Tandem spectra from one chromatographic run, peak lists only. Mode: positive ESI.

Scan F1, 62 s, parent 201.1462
(84.079, 10%)
(86.096, 100%)
(110.072, 10%)
(112.086, 6%)
(120.079, 24%)
(126.055, 6%)
(128.952, 12%)
(129.103, 24%)
(130.063, 6%)
(131.112, 5%)
(156.077, 15%)
(156.113, 7%)
(158.092, 6%)
(175.124, 16%)

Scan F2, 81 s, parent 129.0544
(84.081, 6%)
(95.083, 4%)
(101.060, 11%)
(103.026, 5%)
(103.061, 3%)
(110.106, 3%)
(111.078, 5%)
(129.054, 100%)

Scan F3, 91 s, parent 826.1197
(118.065, 16%)
(146.059, 16%)
(176.965, 5%)
(188.071, 53%)
(189.075, 22%)
(205.097, 27%)
(206.946, 6%)
(227.930, 13%)
(228.908, 7%)
(249.925, 5%)
(424.097, 5%)
(622.028, 100%)
(623.032, 19%)
(822.019, 6%)

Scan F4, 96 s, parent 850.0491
(212.919, 8%)
(217.965, 4%)
(227.927, 14%)
(236.960, 5%)
(243.940, 8%)
(245.937, 10%)
(246.918, 5%)
(247.928, 7%)
(276.046, 4%)
(675.972, 11%)
(695.986, 5%)
(807.995, 100%)
(808.990, 11%)
(850.048, 18%)

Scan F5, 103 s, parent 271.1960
(86.096, 12%)
(98.060, 39%)
(113.106, 7%)
(124.074, 7%)
(129.105, 10%)
(138.129, 13%)
(141.102, 14%)
(166.122, 9%)
(183.149, 45%)
(211.144, 100%)
(212.146, 8%)
(253.163, 11%)
(254.168, 6%)
(271.194, 37%)

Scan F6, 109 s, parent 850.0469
(212.918, 6%)
(225.930, 17%)
(227.934, 8%)
(245.934, 16%)
(248.914, 10%)
(299.925, 7%)
(319.938, 6%)
(451.955, 7%)
(523.954, 7%)
(563.968, 11%)
(675.978, 13%)
(807.998, 100%)
(809.009, 10%)
(850.047, 27%)

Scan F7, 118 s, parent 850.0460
(155.985, 7%)
(165.943, 5%)
(212.914, 6%)
(227.925, 14%)
(228.911, 12%)
(245.931, 5%)
(248.914, 9%)
(256.963, 6%)
(266.111, 10%)
(675.986, 12%)
(678.233, 5%)
(808.002, 100%)
(809.011, 28%)
(850.056, 18%)

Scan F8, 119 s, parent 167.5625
(81.070, 10%)
(84.959, 100%)
(93.125, 4%)
(98.972, 13%)
(109.065, 8%)
(125.983, 13%)
(143.997, 6%)
(149.021, 5%)
(149.046, 14%)
(149.967, 5%)
(150.088, 9%)
(151.088, 5%)
(156.053, 12%)
(158.998, 6%)

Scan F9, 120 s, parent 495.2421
(256.106, 10%)
(259.115, 100%)
(260.118, 11%)

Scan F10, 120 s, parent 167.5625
(82.961, 13%)
(84.960, 100%)
(89.004, 14%)
(98.974, 69%)
(109.063, 42%)
(115.004, 14%)
(125.985, 22%)
(147.047, 28%)
(149.043, 25%)
(150.090, 21%)
(156.054, 91%)
(158.030, 20%)
(158.999, 61%)
(165.059, 49%)

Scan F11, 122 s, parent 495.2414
(256.107, 10%)
(259.116, 100%)
(260.119, 10%)

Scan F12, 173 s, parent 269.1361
(84.080, 4%)
(86.097, 4%)
(146.085, 4%)
(147.094, 4%)
(179.153, 5%)
(181.088, 3%)
(191.152, 5%)
(207.086, 3%)
(207.159, 3%)
(213.128, 5%)
(233.165, 5%)
(256.124, 8%)
(265.137, 5%)
(269.136, 100%)

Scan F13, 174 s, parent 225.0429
(118.995, 3%)
(133.013, 5%)
(151.025, 3%)
(164.946, 3%)
(164.986, 3%)
(178.963, 3%)
(191.002, 34%)
(192.001, 6%)
(192.982, 5%)
(207.033, 54%)
(208.033, 15%)
(209.010, 18%)
(211.004, 5%)
(225.044, 100%)

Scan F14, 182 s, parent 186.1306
(75.024, 11%)
(79.021, 14%)
(89.041, 15%)
(91.052, 12%)
(118.063, 12%)
(120.031, 12%)
(124.120, 12%)
(127.093, 37%)
(145.105, 15%)
(146.058, 21%)
(146.111, 11%)
(157.133, 16%)
(163.115, 100%)
(181.128, 13%)

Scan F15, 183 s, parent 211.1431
(108.094, 78%)
(111.078, 63%)
(115.055, 63%)
(121.100, 91%)
(135.079, 64%)
(139.003, 61%)
(154.077, 100%)
(166.075, 84%)
(170.042, 67%)
(178.107, 58%)
(181.922, 69%)
(182.108, 58%)
(195.125, 81%)
(197.111, 87%)

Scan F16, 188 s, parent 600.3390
(86.096, 96%)
(120.078, 61%)
(121.083, 27%)
(138.091, 29%)
(159.089, 28%)
(183.151, 58%)
(211.143, 41%)
(229.155, 73%)
(235.131, 26%)
(322.177, 34%)
(342.238, 34%)
(376.224, 100%)
(377.234, 27%)
(435.255, 26%)

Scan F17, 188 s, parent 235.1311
(79.053, 12%)
(112.092, 10%)
(134.072, 10%)
(153.057, 13%)
(161.094, 10%)
(173.109, 10%)
(177.126, 12%)
(184.096, 11%)
(189.935, 11%)
(199.089, 11%)
(214.094, 11%)
(226.018, 14%)
(229.996, 10%)
(235.134, 100%)

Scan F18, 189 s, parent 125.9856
(81.073, 6%)
(84.960, 100%)
(96.997, 6%)
(97.065, 8%)
(97.988, 7%)
(107.053, 3%)
(115.943, 6%)
(116.003, 5%)
(116.026, 8%)

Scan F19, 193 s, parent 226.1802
(98.073, 19%)
(100.079, 26%)
(109.063, 32%)
(131.085, 27%)
(156.113, 19%)
(161.069, 42%)
(198.187, 38%)
(207.053, 24%)
(208.112, 20%)
(209.005, 24%)
(209.121, 31%)
(211.066, 22%)
(213.099, 20%)
(226.184, 100%)

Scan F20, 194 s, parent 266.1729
(81.069, 28%)
(95.047, 22%)
(110.068, 19%)
(136.066, 32%)
(137.066, 25%)
(139.002, 20%)
(168.071, 23%)
(186.061, 20%)
(191.073, 25%)
(199.072, 26%)
(226.061, 50%)
(243.060, 21%)
(244.060, 67%)
(266.176, 100%)

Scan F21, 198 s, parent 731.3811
(113.059, 35%)
(141.103, 26%)
(152.067, 21%)
(155.074, 25%)
(169.137, 28%)
(179.038, 22%)
(181.078, 22%)
(201.131, 26%)
(229.155, 100%)
(289.101, 24%)
(356.161, 20%)
(415.035, 26%)
(475.223, 21%)
(729.858, 20%)

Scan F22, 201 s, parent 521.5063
(110.072, 20%)
(120.080, 33%)
(229.163, 19%)
(320.222, 19%)
(395.483, 52%)
(404.487, 22%)
(433.479, 19%)
(442.484, 78%)
(451.487, 31%)
(498.251, 21%)
(498.492, 100%)
(507.496, 59%)
(507.990, 24%)
(519.269, 25%)

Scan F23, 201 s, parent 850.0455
(212.915, 8%)
(227.923, 12%)
(236.962, 5%)
(245.936, 12%)
(248.915, 12%)
(317.944, 10%)
(543.955, 7%)
(585.193, 5%)
(655.974, 7%)
(675.972, 6%)
(676.996, 5%)
(710.663, 6%)
(808.004, 100%)
(809.008, 19%)

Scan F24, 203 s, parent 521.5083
(86.095, 29%)
(229.920, 21%)
(247.941, 26%)
(320.919, 22%)
(325.812, 21%)
(395.484, 58%)
(433.482, 26%)
(442.485, 46%)
(451.485, 29%)
(498.486, 100%)
(500.489, 30%)
(507.497, 89%)
(507.986, 28%)
(519.250, 23%)

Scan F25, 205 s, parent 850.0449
(155.070, 4%)
(175.990, 4%)
(227.931, 5%)
(228.911, 6%)
(233.159, 4%)
(245.940, 4%)
(299.929, 4%)
(319.932, 7%)
(426.126, 4%)
(655.969, 8%)
(675.984, 11%)
(808.004, 100%)
(809.002, 18%)
(850.052, 16%)

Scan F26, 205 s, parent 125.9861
(82.003, 8%)
(84.959, 100%)
(95.059, 9%)
(107.057, 6%)
(109.100, 12%)
(115.963, 6%)
(117.972, 5%)

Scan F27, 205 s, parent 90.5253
(78.002, 52%)
(78.046, 5%)
(82.996, 20%)
(87.004, 100%)

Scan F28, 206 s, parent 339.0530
(115.977, 6%)
(124.043, 5%)
(129.103, 6%)
(139.009, 6%)
(146.041, 6%)
(169.079, 6%)
(172.010, 6%)
(211.091, 6%)
(227.096, 6%)
(236.030, 6%)
(246.115, 5%)
(325.074, 6%)
(337.110, 16%)
(339.056, 100%)

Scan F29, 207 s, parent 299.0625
(138.101, 5%)
(139.076, 6%)
(188.070, 5%)
(209.010, 6%)
(210.994, 6%)
(248.990, 11%)
(265.019, 20%)
(266.998, 12%)
(281.050, 51%)
(283.034, 9%)
(285.013, 6%)
(297.095, 5%)
(297.178, 5%)
(299.062, 100%)

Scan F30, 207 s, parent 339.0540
(77.012, 10%)
(95.084, 10%)
(111.090, 10%)
(123.046, 10%)
(140.986, 11%)
(173.104, 11%)
(179.124, 20%)
(227.088, 16%)
(281.217, 14%)
(297.102, 17%)
(337.110, 14%)
(337.160, 20%)
(337.223, 10%)
(339.056, 100%)

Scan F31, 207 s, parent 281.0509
(116.080, 40%)
(192.100, 31%)
(205.017, 40%)
(207.030, 36%)
(209.012, 60%)
(209.078, 32%)
(210.995, 37%)
(223.033, 31%)
(248.987, 100%)
(265.019, 88%)
(265.184, 35%)
(266.999, 37%)
(268.004, 32%)
(281.050, 58%)

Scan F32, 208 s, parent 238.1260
(84.081, 6%)
(91.052, 6%)
(96.011, 6%)
(111.079, 7%)
(122.983, 5%)
(137.095, 8%)
(138.000, 6%)
(143.001, 6%)
(164.062, 5%)
(179.108, 5%)
(183.913, 5%)
(194.090, 7%)
(210.070, 6%)
(238.126, 100%)

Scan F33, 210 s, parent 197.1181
(86.945, 10%)
(98.060, 11%)
(115.114, 11%)
(123.037, 12%)
(125.960, 11%)
(137.094, 15%)
(143.007, 13%)
(155.069, 11%)
(165.084, 15%)
(169.015, 19%)
(172.981, 14%)
(174.914, 10%)
(190.005, 10%)
(197.118, 100%)

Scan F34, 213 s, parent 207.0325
(118.997, 2%)
(133.013, 4%)
(137.010, 2%)
(151.025, 3%)
(160.954, 3%)
(162.968, 5%)
(164.985, 2%)
(178.965, 4%)
(180.980, 2%)
(189.022, 3%)
(191.001, 43%)
(192.003, 7%)
(192.998, 5%)
(207.033, 100%)

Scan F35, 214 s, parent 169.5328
(75.027, 9%)
(109.065, 9%)
(130.981, 3%)
(132.961, 3%)
(133.012, 7%)
(140.016, 15%)
(148.993, 5%)
(149.018, 27%)
(150.019, 9%)
(153.099, 3%)
(158.025, 100%)
(159.024, 19%)
(167.029, 44%)
(168.028, 7%)

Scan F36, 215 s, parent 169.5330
(75.026, 8%)
(88.968, 6%)
(109.063, 23%)
(114.950, 7%)
(125.096, 8%)
(140.013, 29%)
(141.992, 7%)
(149.019, 31%)
(149.990, 5%)
(150.019, 9%)
(158.024, 100%)
(159.025, 28%)
(160.022, 8%)
(167.030, 57%)

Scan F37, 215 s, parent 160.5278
(75.025, 11%)
(93.036, 7%)
(114.953, 19%)
(115.004, 4%)
(130.984, 6%)
(131.994, 4%)
(132.963, 6%)
(132.985, 4%)
(133.011, 5%)
(140.014, 15%)
(149.019, 21%)
(149.044, 8%)
(158.025, 100%)
(159.025, 21%)

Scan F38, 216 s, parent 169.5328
(75.025, 15%)
(109.064, 18%)
(113.064, 7%)
(114.954, 10%)
(140.014, 15%)
(149.017, 27%)
(151.021, 6%)
(152.075, 5%)
(158.025, 100%)
(158.130, 5%)
(159.021, 15%)
(166.011, 7%)
(167.030, 48%)
(167.058, 6%)

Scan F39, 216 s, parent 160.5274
(75.028, 29%)
(76.026, 5%)
(93.036, 5%)
(115.004, 5%)
(116.953, 5%)
(126.975, 5%)
(130.986, 12%)
(140.015, 29%)
(141.014, 5%)
(149.019, 32%)
(150.017, 5%)
(150.974, 15%)
(151.004, 4%)
(158.023, 100%)

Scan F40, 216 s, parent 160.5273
(75.025, 17%)
(114.951, 8%)
(115.003, 5%)
(132.962, 6%)
(132.991, 3%)
(133.012, 9%)
(139.046, 3%)
(140.013, 20%)
(149.019, 29%)
(151.022, 14%)
(158.024, 100%)
(159.025, 11%)

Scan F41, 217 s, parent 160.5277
(75.025, 16%)
(109.064, 7%)
(114.952, 13%)
(115.976, 7%)
(117.069, 8%)
(132.920, 9%)
(133.015, 20%)
(140.015, 33%)
(140.183, 8%)
(141.017, 9%)
(142.098, 7%)
(143.071, 7%)
(149.021, 25%)
(158.024, 100%)

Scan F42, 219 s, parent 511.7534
(85.027, 6%)
(121.099, 6%)
(124.991, 9%)
(170.997, 12%)
(201.009, 6%)
(219.017, 6%)
(261.027, 13%)
(280.063, 10%)
(481.087, 13%)
(491.244, 23%)
(491.745, 13%)
(500.246, 100%)
(500.748, 56%)
(501.245, 15%)

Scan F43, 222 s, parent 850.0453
(155.070, 18%)
(227.924, 11%)
(228.912, 11%)
(299.930, 10%)
(328.971, 11%)
(411.937, 16%)
(460.991, 14%)
(543.964, 12%)
(563.962, 16%)
(675.988, 27%)
(808.009, 100%)
(809.002, 27%)
(809.993, 11%)
(850.051, 28%)

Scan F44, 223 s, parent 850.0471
(174.907, 4%)
(226.912, 5%)
(227.928, 6%)
(228.911, 4%)
(236.956, 4%)
(266.922, 4%)
(563.971, 4%)
(675.977, 14%)
(808.002, 100%)
(808.999, 23%)
(810.004, 5%)
(810.122, 5%)
(814.108, 4%)
(850.048, 15%)

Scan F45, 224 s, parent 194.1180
(81.075, 11%)
(88.019, 14%)
(97.994, 15%)
(109.097, 12%)
(119.088, 7%)
(123.041, 19%)
(135.043, 36%)
(135.094, 11%)
(139.072, 11%)
(141.972, 9%)
(152.934, 12%)
(164.076, 12%)
(177.127, 4%)
(194.120, 100%)

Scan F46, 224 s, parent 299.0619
(178.966, 39%)
(196.975, 11%)
(207.001, 15%)
(222.940, 21%)
(250.971, 52%)
(251.971, 13%)
(266.999, 80%)
(268.978, 57%)
(269.973, 21%)
(283.034, 11%)
(285.009, 100%)
(286.011, 21%)
(287.008, 18%)
(299.059, 14%)

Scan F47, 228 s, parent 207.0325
(117.003, 12%)
(119.075, 16%)
(125.986, 16%)
(133.010, 18%)
(151.020, 15%)
(169.006, 16%)
(175.973, 14%)
(177.022, 12%)
(178.965, 11%)
(191.002, 100%)
(192.002, 13%)
(192.960, 11%)
(195.114, 15%)
(207.033, 92%)

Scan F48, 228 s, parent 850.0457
(164.957, 11%)
(227.925, 9%)
(228.912, 10%)
(245.940, 10%)
(246.922, 8%)
(248.918, 9%)
(319.937, 10%)
(381.184, 6%)
(543.968, 10%)
(656.001, 6%)
(675.979, 16%)
(808.002, 100%)
(809.007, 19%)
(850.049, 18%)

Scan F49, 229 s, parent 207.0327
(83.047, 9%)
(84.960, 19%)
(125.986, 8%)
(131.049, 9%)
(133.013, 8%)
(144.001, 14%)
(151.025, 8%)
(160.952, 9%)
(164.980, 15%)
(191.001, 57%)
(192.002, 14%)
(194.992, 11%)
(196.971, 11%)
(207.032, 100%)

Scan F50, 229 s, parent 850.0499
(129.941, 5%)
(167.936, 8%)
(216.010, 5%)
(225.933, 8%)
(227.927, 14%)
(248.919, 5%)
(319.934, 9%)
(361.217, 5%)
(543.961, 9%)
(675.992, 6%)
(807.998, 100%)
(809.010, 14%)
(809.996, 5%)
(850.048, 14%)

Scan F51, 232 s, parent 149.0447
(84.930, 21%)
(90.902, 18%)
(95.023, 17%)
(98.987, 15%)
(105.032, 26%)
(109.981, 25%)
(114.954, 11%)
(126.023, 33%)
(132.963, 40%)
(133.014, 42%)
(133.989, 15%)
(134.014, 17%)
(140.018, 22%)
(149.043, 100%)

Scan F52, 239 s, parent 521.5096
(111.044, 22%)
(168.983, 23%)
(188.090, 21%)
(277.179, 31%)
(395.483, 35%)
(395.983, 24%)
(442.486, 32%)
(451.487, 22%)
(491.064, 22%)
(498.494, 100%)
(498.971, 28%)
(507.492, 61%)
(507.998, 20%)
(519.218, 23%)

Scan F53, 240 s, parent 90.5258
(78.497, 19%)
(79.019, 15%)
(87.005, 100%)
(87.049, 5%)
(87.577, 16%)

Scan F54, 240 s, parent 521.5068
(89.102, 20%)
(97.063, 20%)
(199.129, 19%)
(209.078, 23%)
(245.108, 20%)
(330.076, 20%)
(451.497, 58%)
(451.994, 26%)
(498.491, 100%)
(499.012, 28%)
(507.495, 65%)
(518.333, 25%)
(519.289, 20%)
(519.348, 18%)

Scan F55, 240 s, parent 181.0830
(98.983, 30%)
(113.968, 34%)
(120.082, 26%)
(123.043, 38%)
(123.079, 34%)
(133.015, 23%)
(141.960, 37%)
(149.019, 83%)
(149.044, 28%)
(158.025, 96%)
(159.023, 38%)
(167.030, 100%)
(179.038, 24%)
(181.083, 56%)

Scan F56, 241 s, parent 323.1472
(81.071, 38%)
(114.953, 29%)
(123.117, 25%)
(143.080, 24%)
(175.018, 26%)
(185.015, 17%)
(228.122, 40%)
(237.106, 20%)
(244.173, 18%)
(263.050, 18%)
(297.035, 33%)
(300.180, 18%)
(315.042, 44%)
(323.143, 100%)

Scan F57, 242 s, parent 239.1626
(95.012, 12%)
(125.050, 11%)
(163.144, 11%)
(169.105, 14%)
(178.065, 11%)
(181.094, 13%)
(182.129, 15%)
(193.034, 12%)
(197.951, 11%)
(202.088, 13%)
(207.097, 12%)
(215.025, 11%)
(236.126, 13%)
(239.165, 100%)

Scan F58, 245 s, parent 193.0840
(105.069, 29%)
(107.048, 36%)
(122.094, 25%)
(132.889, 34%)
(135.045, 100%)
(135.083, 28%)
(141.022, 31%)
(152.042, 40%)
(161.069, 21%)
(167.112, 31%)
(168.925, 40%)
(170.053, 41%)
(171.013, 27%)
(175.033, 26%)

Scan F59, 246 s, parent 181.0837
(75.024, 19%)
(98.975, 8%)
(123.042, 20%)
(123.079, 15%)
(130.984, 19%)
(140.014, 7%)
(140.952, 9%)
(141.955, 14%)
(148.078, 7%)
(158.024, 100%)
(159.027, 8%)
(167.030, 64%)
(168.028, 7%)
(181.084, 28%)

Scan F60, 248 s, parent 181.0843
(112.077, 11%)
(112.996, 12%)
(123.027, 17%)
(123.082, 37%)
(130.980, 15%)
(137.096, 12%)
(139.020, 12%)
(141.955, 30%)
(149.968, 11%)
(151.025, 16%)
(153.015, 19%)
(158.025, 100%)
(165.090, 22%)
(167.029, 36%)

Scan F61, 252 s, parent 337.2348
(81.068, 11%)
(83.085, 9%)
(97.065, 6%)
(112.078, 8%)
(137.056, 9%)
(147.027, 6%)
(149.062, 6%)
(159.016, 7%)
(224.004, 7%)
(248.989, 7%)
(268.147, 7%)
(278.963, 7%)
(335.137, 9%)
(337.236, 100%)

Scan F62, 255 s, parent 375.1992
(139.020, 2%)
(146.074, 2%)
(151.021, 2%)
(155.015, 3%)
(179.052, 4%)
(195.085, 2%)
(211.083, 2%)
(259.077, 2%)
(343.170, 19%)
(344.178, 6%)
(355.071, 3%)
(358.197, 16%)
(359.197, 4%)
(375.199, 100%)

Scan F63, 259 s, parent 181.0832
(91.026, 16%)
(122.063, 18%)
(123.041, 19%)
(123.078, 60%)
(126.061, 18%)
(141.958, 22%)
(158.025, 100%)
(158.064, 15%)
(158.911, 16%)
(158.967, 18%)
(159.080, 22%)
(165.021, 15%)
(167.028, 47%)
(168.034, 24%)

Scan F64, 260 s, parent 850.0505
(123.081, 5%)
(227.932, 11%)
(233.986, 5%)
(245.935, 12%)
(248.914, 9%)
(256.959, 5%)
(329.979, 5%)
(543.958, 6%)
(563.969, 5%)
(675.975, 11%)
(676.987, 5%)
(808.003, 100%)
(809.004, 19%)
(850.049, 25%)

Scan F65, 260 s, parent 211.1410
(85.029, 12%)
(86.099, 11%)
(114.951, 12%)
(118.919, 14%)
(131.930, 17%)
(149.057, 15%)
(150.100, 15%)
(157.019, 12%)
(165.002, 16%)
(167.983, 17%)
(192.100, 10%)
(193.087, 12%)
(195.035, 15%)
(211.144, 100%)

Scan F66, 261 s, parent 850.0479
(167.939, 7%)
(173.993, 6%)
(181.115, 7%)
(226.914, 10%)
(227.930, 13%)
(245.935, 14%)
(320.910, 6%)
(563.970, 7%)
(614.993, 6%)
(675.964, 11%)
(726.310, 6%)
(807.998, 100%)
(808.995, 9%)
(850.045, 10%)

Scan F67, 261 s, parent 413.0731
(98.066, 10%)
(111.005, 8%)
(113.060, 16%)
(139.005, 18%)
(139.071, 8%)
(181.087, 9%)
(193.138, 11%)
(197.050, 9%)
(209.078, 8%)
(225.020, 10%)
(241.056, 8%)
(377.408, 10%)
(411.142, 8%)
(413.073, 100%)

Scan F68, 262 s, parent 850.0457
(143.034, 6%)
(153.005, 5%)
(164.957, 7%)
(185.950, 6%)
(244.920, 5%)
(299.924, 6%)
(319.938, 5%)
(399.197, 6%)
(543.981, 6%)
(655.978, 7%)
(675.977, 22%)
(808.005, 100%)
(808.995, 15%)
(850.043, 9%)

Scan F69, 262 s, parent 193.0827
(91.052, 39%)
(92.900, 34%)
(95.049, 41%)
(106.959, 35%)
(107.049, 61%)
(114.959, 37%)
(135.044, 61%)
(136.119, 37%)
(139.056, 39%)
(152.042, 37%)
(152.938, 41%)
(159.005, 54%)
(160.208, 43%)
(193.086, 100%)

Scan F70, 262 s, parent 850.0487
(221.947, 6%)
(227.924, 9%)
(228.908, 8%)
(245.934, 9%)
(319.933, 6%)
(380.073, 5%)
(431.948, 5%)
(491.431, 5%)
(543.958, 9%)
(601.684, 6%)
(675.979, 15%)
(807.997, 100%)
(809.005, 13%)
(850.055, 14%)

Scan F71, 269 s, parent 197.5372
(75.026, 46%)
(76.024, 11%)
(114.952, 19%)
(130.984, 27%)
(132.962, 14%)
(133.014, 8%)
(149.046, 12%)
(151.024, 12%)
(177.023, 17%)
(186.029, 100%)
(187.027, 20%)
(188.008, 6%)
(188.974, 10%)
(195.034, 74%)

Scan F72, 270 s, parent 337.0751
(186.030, 4%)
(187.028, 3%)
(195.033, 3%)
(196.033, 3%)
(207.032, 4%)
(225.042, 5%)
(248.988, 5%)
(265.020, 6%)
(281.051, 14%)
(283.033, 4%)
(297.083, 6%)
(299.062, 24%)
(300.063, 6%)
(337.075, 100%)

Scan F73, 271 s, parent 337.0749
(187.029, 5%)
(207.032, 4%)
(223.064, 4%)
(225.043, 5%)
(248.988, 5%)
(265.019, 6%)
(266.997, 4%)
(281.052, 17%)
(282.052, 4%)
(283.033, 6%)
(297.082, 5%)
(299.061, 26%)
(300.062, 8%)
(337.075, 100%)

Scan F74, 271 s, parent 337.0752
(187.028, 3%)
(188.972, 3%)
(195.034, 3%)
(207.031, 4%)
(223.063, 4%)
(225.043, 6%)
(248.988, 3%)
(265.019, 3%)
(266.999, 3%)
(281.051, 7%)
(283.032, 3%)
(299.062, 12%)
(300.064, 3%)
(337.075, 100%)

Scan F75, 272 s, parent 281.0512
(179.002, 10%)
(191.000, 25%)
(205.016, 22%)
(207.032, 16%)
(209.012, 12%)
(225.042, 18%)
(248.989, 50%)
(249.989, 13%)
(265.020, 44%)
(266.022, 12%)
(266.999, 53%)
(268.002, 11%)
(268.996, 9%)
(281.052, 100%)

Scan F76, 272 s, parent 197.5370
(75.026, 23%)
(114.953, 8%)
(130.982, 13%)
(132.964, 6%)
(133.014, 8%)
(148.996, 6%)
(149.045, 6%)
(150.973, 5%)
(177.023, 11%)
(186.029, 100%)
(187.027, 13%)
(188.971, 9%)
(195.035, 58%)
(196.029, 14%)

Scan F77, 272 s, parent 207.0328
(75.026, 6%)
(118.995, 4%)
(133.013, 7%)
(162.973, 4%)
(163.969, 4%)
(164.985, 7%)
(178.965, 8%)
(186.027, 8%)
(191.000, 59%)
(192.000, 11%)
(192.997, 4%)
(194.015, 9%)
(195.030, 7%)
(207.033, 100%)

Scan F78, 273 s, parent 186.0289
(75.027, 20%)
(93.034, 8%)
(110.063, 8%)
(117.980, 10%)
(127.110, 8%)
(132.961, 14%)
(143.999, 18%)
(151.023, 20%)
(152.044, 8%)
(153.019, 8%)
(155.005, 12%)
(177.028, 15%)
(178.961, 10%)
(186.030, 100%)

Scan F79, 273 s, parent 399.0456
(114.951, 12%)
(130.984, 16%)
(148.993, 18%)
(188.971, 34%)
(205.002, 18%)
(206.982, 32%)
(223.011, 16%)
(224.989, 33%)
(241.023, 17%)
(353.034, 29%)
(354.036, 11%)
(371.050, 100%)
(372.050, 16%)
(373.053, 21%)

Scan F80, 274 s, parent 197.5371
(75.025, 6%)
(114.953, 4%)
(132.966, 5%)
(133.013, 9%)
(148.993, 5%)
(177.026, 14%)
(186.029, 100%)
(187.031, 21%)
(188.971, 4%)
(195.034, 69%)
(196.031, 14%)

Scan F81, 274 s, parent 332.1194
(186.029, 28%)
(191.001, 52%)
(192.995, 13%)
(195.032, 23%)
(207.032, 85%)
(208.034, 18%)
(209.012, 24%)
(211.014, 16%)
(223.064, 100%)
(224.063, 18%)
(225.043, 97%)
(226.043, 21%)
(227.043, 12%)
(299.060, 26%)

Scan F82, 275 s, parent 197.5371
(75.026, 8%)
(130.983, 5%)
(133.012, 4%)
(177.026, 8%)
(178.022, 3%)
(186.029, 100%)
(187.027, 16%)
(188.971, 4%)
(195.033, 82%)
(196.034, 5%)

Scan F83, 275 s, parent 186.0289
(75.027, 39%)
(85.038, 13%)
(109.064, 26%)
(114.952, 39%)
(115.005, 19%)
(123.106, 14%)
(130.981, 19%)
(131.032, 18%)
(134.073, 13%)
(145.101, 13%)
(148.991, 14%)
(167.112, 13%)
(181.123, 17%)
(186.029, 100%)

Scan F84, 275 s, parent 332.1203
(186.029, 13%)
(191.001, 48%)
(206.985, 7%)
(207.033, 66%)
(209.011, 11%)
(223.065, 100%)
(224.068, 20%)
(225.044, 74%)
(226.053, 13%)
(227.038, 10%)
(281.051, 14%)
(297.086, 20%)
(299.064, 28%)
(300.066, 9%)

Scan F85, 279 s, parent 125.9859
(84.043, 13%)
(84.959, 100%)
(85.071, 3%)

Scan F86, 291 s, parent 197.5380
(98.057, 7%)
(114.953, 13%)
(130.982, 9%)
(132.044, 6%)
(156.928, 9%)
(157.025, 7%)
(177.019, 6%)
(178.029, 8%)
(185.044, 7%)
(186.029, 100%)
(186.180, 7%)
(187.028, 22%)
(195.033, 65%)
(196.034, 15%)

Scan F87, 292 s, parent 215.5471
(95.083, 20%)
(97.023, 17%)
(123.082, 27%)
(133.012, 18%)
(177.005, 18%)
(177.029, 16%)
(186.030, 100%)
(187.020, 31%)
(195.035, 63%)
(196.030, 20%)
(197.023, 17%)
(200.093, 18%)
(204.040, 64%)
(206.984, 22%)

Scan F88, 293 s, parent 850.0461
(164.954, 5%)
(173.990, 4%)
(202.105, 4%)
(212.912, 4%)
(227.928, 8%)
(228.909, 7%)
(247.931, 4%)
(543.959, 6%)
(675.975, 5%)
(695.971, 4%)
(808.001, 100%)
(809.005, 24%)
(847.403, 5%)
(850.041, 19%)

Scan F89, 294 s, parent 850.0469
(97.065, 7%)
(132.996, 4%)
(210.921, 4%)
(227.924, 6%)
(248.920, 5%)
(265.109, 4%)
(527.930, 4%)
(563.968, 8%)
(583.979, 5%)
(675.982, 4%)
(676.035, 4%)
(808.003, 100%)
(809.005, 13%)
(850.046, 13%)

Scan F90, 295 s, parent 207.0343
(75.026, 60%)
(84.962, 38%)
(93.041, 27%)
(125.988, 47%)
(139.110, 33%)
(146.063, 28%)
(151.041, 30%)
(165.076, 30%)
(167.017, 27%)
(178.053, 38%)
(191.008, 100%)
(196.036, 32%)
(199.949, 29%)
(207.032, 45%)

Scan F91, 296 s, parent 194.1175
(77.038, 15%)
(107.048, 12%)
(113.949, 10%)
(129.020, 9%)
(134.974, 11%)
(137.062, 11%)
(143.052, 11%)
(150.100, 11%)
(152.945, 13%)
(152.965, 13%)
(157.016, 21%)
(186.052, 12%)
(192.083, 17%)
(194.116, 100%)

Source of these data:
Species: Eggerthella lenta
Acquired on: maXis
Preparation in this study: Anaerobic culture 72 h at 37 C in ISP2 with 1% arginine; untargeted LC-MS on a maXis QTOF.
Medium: ISP2 with 1% arginine
Method: maXis
Setting: anaerobic, 37 C
Time: 72 h
Strain: DSM2243UCSF
Dataset: UCSF E lenta cultures of 30 isolates
Keywords: culture
